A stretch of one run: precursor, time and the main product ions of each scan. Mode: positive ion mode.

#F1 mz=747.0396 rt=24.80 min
146.9450, 832; 183.9621, 361; 465.2920, 161; 472.8160, 136; 514.9160, 83; 532.1591, 84; 601.6220, 292; 623.1870, 277; 623.5740, 1000; 663.0281, 76

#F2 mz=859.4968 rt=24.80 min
86.1201, 118; 184.1180, 1000; 184.9530, 181; 268.1200, 76; 268.9420, 162; 283.9030, 147; 284.8290, 167; 507.0531, 105; 576.6281, 175; 764.4740, 77

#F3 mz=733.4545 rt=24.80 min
88.0920, 53; 184.1261, 1000; 185.1470, 322; 186.0721, 143

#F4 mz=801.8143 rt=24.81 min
86.1010, 101; 184.0590, 1000; 200.9551, 42; 264.1611, 42; 479.3000, 50; 500.2330, 55; 502.1490, 62; 503.5870, 160; 504.4481, 54; 505.3570, 121

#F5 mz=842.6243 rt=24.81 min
86.0930, 308; 184.0780, 1000; 185.1370, 143; 267.8670, 79; 478.2851, 85; 503.3010, 86; 576.4540, 75; 660.4351, 78; 660.8590, 78; 797.5760, 65

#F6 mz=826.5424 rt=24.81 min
71.0501, 64; 86.0410, 125; 124.9941, 93; 163.0990, 49; 184.0240, 1000; 443.3700, 68; 478.3971, 358; 502.3751, 632; 575.6340, 64; 780.5610, 130

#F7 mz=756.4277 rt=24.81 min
87.9640, 610; 88.8670, 1000; 105.8620, 110; 106.9190, 140; 128.0670, 221; 182.9590, 634; 478.3850, 248; 496.3720, 549; 502.4011, 236; 575.5610, 264

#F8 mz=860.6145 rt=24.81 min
86.1061, 166; 184.0051, 1000; 185.0930, 91; 243.0610, 76; 286.0840, 63; 286.9760, 84; 478.4001, 165; 502.3850, 262; 503.1901, 48; 815.4400, 53

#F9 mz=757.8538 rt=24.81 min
87.0020, 87; 182.9660, 48; 184.1560, 1000; 185.1050, 121; 496.4130, 64

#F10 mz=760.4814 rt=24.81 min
88.0670, 61; 183.8900, 190; 184.8110, 1000; 186.0100, 145

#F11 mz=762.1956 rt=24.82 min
86.0930, 69; 184.0930, 1000; 185.0690, 498; 186.0190, 510; 187.0490, 121

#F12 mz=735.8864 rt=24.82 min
85.9550, 83; 88.0660, 435; 184.0600, 1000; 185.0551, 378; 185.9920, 319

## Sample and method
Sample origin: Homo sapiens
Mass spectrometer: Orbitrap Eclipse
Sample: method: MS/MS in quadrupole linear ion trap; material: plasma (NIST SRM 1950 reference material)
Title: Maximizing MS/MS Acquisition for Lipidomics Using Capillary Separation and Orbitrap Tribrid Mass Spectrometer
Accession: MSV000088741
